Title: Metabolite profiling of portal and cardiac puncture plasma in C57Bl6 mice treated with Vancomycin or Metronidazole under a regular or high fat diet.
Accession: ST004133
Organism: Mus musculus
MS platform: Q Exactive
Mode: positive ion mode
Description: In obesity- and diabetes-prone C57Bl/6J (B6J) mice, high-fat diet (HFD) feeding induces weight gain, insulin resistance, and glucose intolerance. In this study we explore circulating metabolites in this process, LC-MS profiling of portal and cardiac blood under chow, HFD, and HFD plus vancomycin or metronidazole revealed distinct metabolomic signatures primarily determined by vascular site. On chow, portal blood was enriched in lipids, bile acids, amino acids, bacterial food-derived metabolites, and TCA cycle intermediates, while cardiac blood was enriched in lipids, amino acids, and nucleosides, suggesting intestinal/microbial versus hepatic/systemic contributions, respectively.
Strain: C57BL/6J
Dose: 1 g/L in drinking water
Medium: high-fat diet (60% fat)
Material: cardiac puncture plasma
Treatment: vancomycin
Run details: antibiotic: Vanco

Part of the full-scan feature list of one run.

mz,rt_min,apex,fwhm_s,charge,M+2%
423.344,1.58,2.4e5,5,1,-
72.700,1.58,1.8e5,5,-,-
72.701,1.59,3.3e5,5,-,-
371.313,1.59,2.5e5,5,1,-
746.512,1.59,1.7e5,1,-,-
393.203,1.59,4.5e5,4,1,-
363.250,1.59,4.0e5,4,-,-
480.154,1.59,2.5e5,3,1,23
202.016,1.59,2.0e5,3,-,-
190.070,1.59,1.8e5,3,-,-
576.328,1.60,8.6e5,4,1,10
377.226,1.60,5.0e5,4,1,-
463.128,1.60,4.3e5,3,1,23
297.080,1.60,4.0e5,4,-,-
639.306,1.60,2.7e5,5,1,-
745.510,1.61,3.1e5,4,-,-
461.396,1.61,2.2e5,4,-,-
420.329,1.61,7.9e5,4,1,-
403.230,1.61,3.4e5,4,1,-
475.375,1.61,2.9e5,5,1,-
788.280,1.61,2.0e5,3,1,-
688.493,1.61,2.0e5,4,1,-
469.363,1.61,1.9e5,3,1,-
558.396,1.61,5.5e5,4,1,-
431.349,1.61,3.5e5,4,1,-
353.118,1.61,3.5e5,4,1,20
460.360,1.61,3.0e5,4,-,-
130.060,1.61,2.7e5,4,-,-
732.483,1.61,2.3e5,4,1,-
447.381,1.61,2.2e5,4,1,-
474.376,1.61,2.1e5,4,-,-
405.370,1.62,2.2e5,4,-,-
407.349,1.62,1.8e5,4,-,-
172.114,1.62,1.6e6,5,1,6
415.302,1.62,1.4e6,3,1,-
544.382,1.62,4.7e5,4,-,-
446.345,1.62,3.5e5,3,-,-
557.274,1.62,1.8e5,4,-,-
718.467,1.63,1.9e6,4,1,12
432.329,1.63,1.7e6,3,1,5
